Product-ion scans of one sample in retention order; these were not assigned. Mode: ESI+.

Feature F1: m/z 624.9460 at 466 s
87.0494 4
99.0859 7
103.0435 11
115.0789 5
117.0955 22
147.0686 5
157.1078 5
157.1269 7
175.1375 16
205.1101 5
233.1787 9
303.1456 4
313.2002 5
361.1831 9
389.2525 6
419.2269 7
477.2692 9
477.9885 6
535.3084 8
540.0075 11
558.0181 5
593.3550 7
598.3960 5
598.9045 4
621.4265 4
622.0295 100
623.0294 14

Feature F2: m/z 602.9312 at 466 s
59.0565 10
81.0359 7
87.0481 24
99.0855 22
103.0437 49
108.0919 28
115.0777 10
117.0953 100
131.0767 7
137.1118 9
157.1071 8
157.1255 27
161.0869 13
165.0956 65
175.1380 58
186.1290 7
233.1781 21
277.2156 7
291.2225 8
313.2022 14
331.2105 13
375.1991 16
389.2453 24
429.2819 10
431.3978 7
433.2440 26
434.2425 9
447.2980 19
491.2822 23
492.2847 7
549.3336 24
576.3900 21
576.8909 9
599.4016 14
601.3470 12
601.4088 9

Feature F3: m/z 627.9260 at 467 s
87.0489 33
99.0854 32
103.0424 47
103.0805 20
108.0940 31
115.0805 24
117.0768 19
117.0955 84
131.0734 24
147.0699 23
157.1089 29
175.1373 100
186.1279 19
205.1123 25
233.1773 54
255.1577 36
263.1500 20
303.1444 16
313.2011 28
331.2096 33
361.1844 39
389.2509 52
419.2278 80
447.2960 33
477.2679 65
478.2731 24
535.3135 69
536.3199 28
593.3599 51
598.3962 22
598.9023 34
599.4027 17
625.4330 16

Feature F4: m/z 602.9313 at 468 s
81.0372 30
87.0501 30
99.0859 44
101.1017 18
103.0419 56
108.0904 26
115.0804 48
117.0957 100
131.0786 16
137.1128 34
157.1029 26
157.1278 27
161.0846 29
165.0959 90
175.1373 93
215.1521 19
233.1806 40
291.2212 27
313.2006 21
317.1614 16
331.2106 29
357.2025 20
371.2377 19
375.2064 39
389.2491 28
415.2308 19
429.2913 18
433.2435 40
447.2946 29
491.2860 66
545.3679 15
549.3302 54
576.3833 51
576.8861 19

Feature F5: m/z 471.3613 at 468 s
151.0795 19
152.0836 11
321.2781 100
322.2850 13

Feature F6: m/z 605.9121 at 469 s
81.0348 11
87.0500 31
103.0437 34
107.0906 10
115.0811 14
117.0960 43
131.0775 10
149.1019 10
157.1274 16
165.0954 100
175.1329 20
233.1780 36
255.1584 21
277.2205 11
313.2015 23
317.1575 10
357.1898 13
371.2505 10
375.1991 23
389.2486 20
429.2724 11
431.3947 13
433.2382 25
471.3517 19
472.3591 12
491.2854 32
545.3727 10
549.3205 15
576.3889 18
576.8933 15
603.3403 12
603.3830 13
603.4226 19

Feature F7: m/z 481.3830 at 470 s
165.0935 9
179.0732 27
207.0389 11
223.0682 66
224.0676 21
225.0464 78
226.0465 22
227.0430 11
285.0055 9
297.0844 9
299.0630 100
300.0647 25
301.0653 24
313.2546 9
355.0742 11
479.3504 40

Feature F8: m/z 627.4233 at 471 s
87.0483 20
115.0812 36
117.0968 39
131.0738 100
157.1258 29
175.1369 28
233.1748 18
279.2378 30
313.2029 17
331.2159 25
389.2561 22
477.2719 32
591.3933 25

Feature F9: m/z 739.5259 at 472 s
86.1017 60
87.1056 4
116.0749 44
117.0950 14
120.0850 53
121.0870 4
157.1263 4
175.1376 9
233.1693 26
261.1621 14
263.1421 98
264.1466 18
336.2923 7
346.2788 20
364.2877 18
365.2897 4
376.2241 4
389.2550 4
459.3604 100
460.3646 37
461.3680 6
477.3715 13
478.3719 5
624.4407 8
625.4467 6
737.4894 28
737.9843 22

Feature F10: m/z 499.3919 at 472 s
213.1683 34
347.2608 88
469.3614 52
496.3174 38
497.3598 100

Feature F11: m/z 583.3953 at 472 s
87.0505 21
117.0583 16
117.0965 100
131.0742 19
145.0932 25
175.1399 55
389.2265 35
447.2629 37
505.2962 21
554.3807 74
554.8793 38
563.3409 33
581.3610 16

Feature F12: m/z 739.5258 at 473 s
86.1018 76
87.0494 6
87.1072 5
99.0836 5
116.0758 47
117.0951 22
120.0850 54
121.0888 6
175.1370 15
233.1704 33
234.1727 6
261.1637 19
263.1422 87
264.1469 12
336.2923 5
346.2775 19
347.2784 7
364.2894 23
365.2925 11
376.2278 5
459.3603 100
460.3641 34
461.3660 5
477.3697 15
624.4371 7
737.3870 4
737.4878 62
737.9880 47

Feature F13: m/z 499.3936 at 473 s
95.0912 18
155.0164 24
347.2559 27
497.3579 100

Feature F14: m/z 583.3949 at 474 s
99.0870 37
117.0606 81
117.0945 100
157.1254 51
175.1385 71
233.1809 51
389.2154 71
447.2554 40
505.3009 54
547.8809 31
554.3797 81
554.8835 43
563.3388 40
563.3814 38

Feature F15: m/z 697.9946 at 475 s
87.0495 18
89.0646 9
99.0858 30
103.0455 43
103.0810 12
108.0905 25
115.0786 14
117.0952 100
118.1001 10
131.0748 19
133.0906 15
157.1282 24
166.1334 11
175.1367 93
176.1439 10
186.1306 14
233.1788 55
275.1111 9
291.2235 10
313.2037 15
331.2145 13
333.1543 17
371.2438 16
389.2507 15
391.2006 16
447.2879 10
449.2345 23
505.3372 9
507.2802 13
565.3165 15
566.3214 9
623.3632 15
681.4018 24
694.4620 19
694.9738 15
696.4117 10

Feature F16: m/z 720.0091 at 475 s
87.0505 23
99.0851 34
101.1001 11
103.0428 18
108.0909 9
115.0802 19
117.0956 100
133.0910 18
157.1096 27
175.1367 83
186.1288 18
215.1484 8
233.1768 53
255.1623 9
277.2213 8
306.2832 20
308.2984 10
319.1376 10
320.1431 8
331.2167 9
377.1827 15
389.2578 9
435.2220 15
447.2940 14
493.2659 9
551.3044 22
552.3149 8
609.3428 13
667.3818 12
668.3860 10
715.9605 9
716.4784 42
716.9775 18
717.4822 21

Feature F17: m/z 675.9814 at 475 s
87.0494 30
99.0854 27
103.0439 29
108.0900 16
115.0797 15
117.0946 100
131.0747 17
133.0882 10
137.1120 9
147.0667 12
157.1247 33
163.1025 11
175.1377 88
176.1409 10
186.1297 18
233.1782 49
291.2216 14
313.2010 15
331.2112 15
347.1659 8
371.2429 9
389.2536 21
405.2069 14
429.2832 9
447.2928 12
463.2571 19
521.2957 13
545.3640 9
579.3389 16
637.3767 15
642.4252 11
649.4299 15
649.9313 13
672.4448 21
673.4480 11

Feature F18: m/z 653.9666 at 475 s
81.0361 12
87.0494 32
99.0854 32
103.0448 29
108.0912 27
115.0794 13
117.0956 100
131.0741 43
133.0933 9
137.1118 10
157.1104 17
157.1232 18
173.1178 9
175.1364 74
176.1426 12
186.1291 12
233.1760 30
291.2151 19
313.1975 11
331.2152 9
389.2482 9
447.2984 12
477.2696 10
535.3199 14
593.3575 12
620.4178 15
627.4197 10
650.4348 11
651.3958 12
651.4863 10
652.3953 12

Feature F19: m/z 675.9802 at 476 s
59.0574 10
81.0361 7
87.0487 24
99.0853 25
101.0670 7
103.0440 22
108.0906 17
115.0811 11
117.0961 100
131.0743 13
133.0898 11
147.0684 9
157.1245 34
163.0972 9
175.1362 79
176.1393 12
186.1286 16
209.1054 8
233.1789 25
249.1365 9
291.2199 9
313.2028 17
331.2133 9
347.1712 16
389.2513 14
405.2119 19
447.2933 14
463.2532 11
505.3364 10
521.2949 9
579.3326 13
637.3806 12
638.3815 9
649.4311 7
649.9397 10

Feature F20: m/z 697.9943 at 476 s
87.0492 28
99.0856 12
103.0443 20
108.0909 27
115.0789 14
117.0953 100
118.0969 11
133.0924 16
137.1110 9
157.1073 17
157.1273 22
158.0781 11
175.1371 94
176.1398 9
186.1297 30
233.1783 40
235.1248 12
255.1579 13
291.2215 18
313.2031 12
331.2123 18
369.2207 9
389.2495 15
391.1960 19
447.2959 20
449.2372 22
507.2820 21
565.3228 14
623.3622 28
671.4478 11
681.4001 19
682.4029 10
693.9712 13
694.4633 39
694.9656 14
695.4620 12

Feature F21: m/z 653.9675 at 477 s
59.0543 10
87.0491 26
99.0845 37
103.0448 45
108.0904 23
115.0805 22
117.0961 100
118.1006 12
131.0752 16
137.1102 13
157.1098 25
157.1263 43
175.1368 92
176.1403 17
186.1273 16
205.1141 19
233.1797 52
255.1577 12
291.2199 14
303.1453 12
313.2002 21
331.2140 9
361.1871 18
389.2559 31
419.2286 33
420.2308 9
429.2839 14
447.2908 12
477.2690 27
535.3163 21
561.3658 9
593.3563 27
620.4037 10
627.4180 24
651.3944 47
652.3962 23

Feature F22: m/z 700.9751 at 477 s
81.0366 22
87.0494 14
89.0650 17
99.0869 15
103.0453 23
108.0903 21
115.0791 14
117.0956 100
133.0897 18
147.0699 16
157.1077 22
157.1253 22
158.0797 21
175.1370 71
177.1147 19
186.1252 20
233.1771 45
255.1590 15
291.2180 16
313.2005 39
331.2125 23
333.1539 15
371.2395 18
389.2528 30
391.1959 26
447.2922 20
449.2396 19
505.3346 20
507.2791 25
565.3221 23
623.3704 30
624.3657 17
671.4459 18
671.9418 16
681.4098 40
682.4076 18

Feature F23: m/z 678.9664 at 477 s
87.0492 30
99.0864 29
103.0438 27
108.0897 35
115.0798 18
117.0958 100
131.0767 15
157.1075 30
157.1268 28
163.1029 18
175.1370 70
176.1382 16
186.1269 40
233.1793 46
255.1607 11
313.2035 20
331.2124 21
347.1666 22
371.2397 15
389.2507 21
405.2126 35
447.2943 18
463.2540 31
464.2583 15
505.3371 11
521.2868 20
522.2954 11
563.3816 9
579.3318 20
637.3779 49
638.3798 10
649.4337 20
649.9378 14

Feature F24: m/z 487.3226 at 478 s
95.0913 6
107.0901 5
121.1044 4
123.1214 5
135.1219 5
151.0795 5
151.1158 5
154.0646 4
169.0890 6
181.0904 6
182.0587 5
197.0846 100
198.0878 11
205.0897 5
219.1038 4
231.1038 9
235.0993 7
237.1159 10
245.1203 4
263.1303 5
469.2972 4

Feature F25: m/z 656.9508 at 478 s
81.0363 21
87.0494 16
99.0839 12
103.0441 36
108.0898 22
115.0809 29
117.0960 100
118.0988 13
147.0687 20
157.1258 33
175.1367 65
176.1398 12
186.1271 22
205.1101 17
233.1776 38
234.1797 12
255.1595 17
313.2017 22
331.2070 13
361.1842 29
371.2413 24
389.2548 25
419.2294 38
420.2282 13
429.2872 12
447.2955 29
477.2664 34
505.3382 16
535.3122 41
593.3498 49
594.3525 13
627.4233 22
651.3938 57
652.3968 19
653.4028 12

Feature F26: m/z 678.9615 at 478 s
81.0361 13
87.0482 20
99.0859 31
103.0433 24
108.0910 15
115.0790 18
117.0950 100
131.0745 22
133.0905 12
147.0719 15
157.1084 23
157.1257 28
175.1360 61
186.1282 30
233.1789 30
255.1589 16
313.2027 26
331.2105 26
347.1697 23
371.2426 15
389.2542 36
405.2105 28
429.2791 11
447.2982 25
463.2512 42
521.2950 39
563.3841 12
579.3351 23
603.4060 12
637.3777 24
638.3813 15
649.4260 14
677.4257 44

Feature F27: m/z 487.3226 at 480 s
81.0773 4
107.0896 6
109.1055 11
123.1233 6
124.1228 5
135.1208 11
149.1373 5
151.0809 5
151.1169 4
154.0681 7
163.1538 5
169.0901 4
181.0901 7
182.0602 6
183.0695 4
191.0762 5
192.0767 5
195.1057 7
197.0851 100
198.0868 8
219.1066 5
223.1000 4
231.1054 8
232.1103 4
237.1128 7
263.1276 5
484.3488 9
484.3871 16
485.3671 8
485.3899 11

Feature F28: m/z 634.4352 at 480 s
81.0375 11
87.0493 36
99.0860 37
101.1003 12
103.0434 37
108.0906 28
115.0806 17
117.0957 100
137.1120 24
157.1089 15
157.1265 37
175.1377 69
186.1277 16
205.1120 12
215.1490 17
233.1791 29
255.1604 15
313.2010 33
317.1615 20
331.2072 26
371.2444 14
375.2007 38
389.2495 21
429.2888 14
433.2475 36
434.2395 11
447.2836 13
491.2878 40
492.2918 12
505.3406 17
549.3245 31
605.4142 18
605.9230 16
607.3670 32
631.4688 18

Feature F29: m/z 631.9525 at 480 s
87.0497 26
99.0858 45
103.0441 46
115.0804 21
117.0954 100
118.0989 14
131.0758 12
133.0906 21
137.1129 16
157.1058 12
157.1258 38
161.0875 29
175.1372 88
177.1145 14
179.1016 11
186.1285 26
219.1270 12
233.1785 50
313.2027 29
317.1542 14
331.2100 16
375.1940 16
389.2518 30
415.2505 11
429.2871 15
433.2428 33
447.2973 15
491.2890 37
549.3263 25
605.4103 29
605.9144 18
607.3674 24
628.4240 18
628.9198 12
629.4343 25

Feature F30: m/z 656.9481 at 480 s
81.0361 21
87.0489 26
89.0622 17
99.0863 42
103.0437 39
108.0908 21
115.0817 19
117.0959 100
131.0738 59
157.1072 42
175.1371 87
177.1195 21
186.1285 30
233.1776 51
255.1638 27
291.2219 15
292.2247 16
313.2020 20
331.2174 24
361.1869 39
389.2529 47
419.2287 48
447.2914 34
477.2744 40
505.3406 27
535.3105 37
545.3702 18
563.3762 23
593.3500 39
594.3582 18
627.4203 25
651.3952 76
652.3979 20
654.3964 17
655.3861 18
655.4404 20

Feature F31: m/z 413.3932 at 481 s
149.1004 100
150.1034 11
151.0786 5
175.1151 6
189.1317 47
190.1352 5
203.1468 6

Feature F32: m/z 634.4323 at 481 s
81.0371 17
87.0478 29
99.0857 44
103.0442 61
115.0806 31
117.0595 13
117.0955 92
131.0746 20
157.1067 23
157.1284 29
175.1372 100
179.1032 22
233.1778 34
255.1615 14
313.2019 24
331.2057 13
371.2472 14
375.2005 28
389.2518 39
390.2628 14
429.2854 18
433.2397 57
434.2425 19
447.2889 22
491.2818 38
547.3056 16
549.3238 23
550.3362 15
551.3366 13
605.4153 29
605.9153 16
607.3662 43
608.3745 14
621.4185 14
631.4535 25
632.4543 21

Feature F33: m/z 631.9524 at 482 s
87.0495 30
89.0663 18
103.0446 68
108.0880 19
115.0805 25
117.0975 100
131.0744 23
157.1251 52
161.0852 23
173.1218 21
175.1369 71
186.1279 19
219.1232 26
233.1785 72
237.1467 29
291.2252 19
313.2032 23
331.2113 33
353.2318 25
375.2009 52
389.2512 32
429.2937 17
433.2395 43
447.2953 30
487.3270 27
491.2802 43
505.3443 23
549.3276 49
605.4110 26
605.9130 35
607.3705 33
628.4144 32
628.9178 17
629.4363 51
630.4232 17

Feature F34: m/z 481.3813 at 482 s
105.0722 8
109.1071 14
135.1211 20
139.0807 12
147.1205 18
149.1004 7
151.1174 8
153.1326 7
165.0916 8
166.1003 8
179.0745 21
187.0794 27
191.1091 11
199.0782 8
225.0905 10
275.2366 6
299.0684 7
451.3494 6
478.3072 7
479.2310 8
479.2765 14
479.3181 97
479.3493 100

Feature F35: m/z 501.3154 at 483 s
197.0838 6
279.1941 6
498.3387 10
499.2311 8
499.2842 14
499.3407 100

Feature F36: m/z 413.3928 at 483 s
149.1011 100
150.1030 13
151.0815 4
175.1164 7
189.1316 48
190.1354 6

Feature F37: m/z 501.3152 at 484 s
499.3419 100

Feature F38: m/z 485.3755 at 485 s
321.2789 100
322.2805 19
482.3693 15
483.3806 50

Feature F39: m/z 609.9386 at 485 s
81.0746 12
95.0913 12
99.0856 22
108.0888 11
115.0808 15
117.0591 15
117.0942 65
131.0742 18
132.1072 15
157.1255 12
175.1015 10
175.1368 28
233.1744 17
235.1327 11
255.1607 12
262.1577 10
277.2146 13
279.2373 12
313.1985 17
325.2130 100
326.2179 95
327.2194 13
331.1769 19
389.2132 19
389.2565 11
447.2635 20
471.3778 9
505.3011 20
563.3366 18
583.3951 16
593.5369 14
606.4068 23
607.4198 27
608.3813 12
608.4246 13

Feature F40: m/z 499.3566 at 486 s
163.0756 15
459.2851 10
481.3345 54
482.3357 27
483.3465 11
497.2344 9
497.3622 100

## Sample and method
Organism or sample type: Mus musculus
Acquired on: impact
Study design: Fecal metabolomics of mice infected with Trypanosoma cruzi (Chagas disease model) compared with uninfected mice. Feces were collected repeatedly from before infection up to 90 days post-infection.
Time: day 7 post-infection
Health: Chagas disease (infected)
Extract: 50% methanol
Treatment: Trypanosoma cruzi infection (CL+Luc)
Method: LC-MS C18 positive ESI, maXis Impact
Infection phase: post
Latitude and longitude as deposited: 32.84 N, 117.26 W
Material: feces
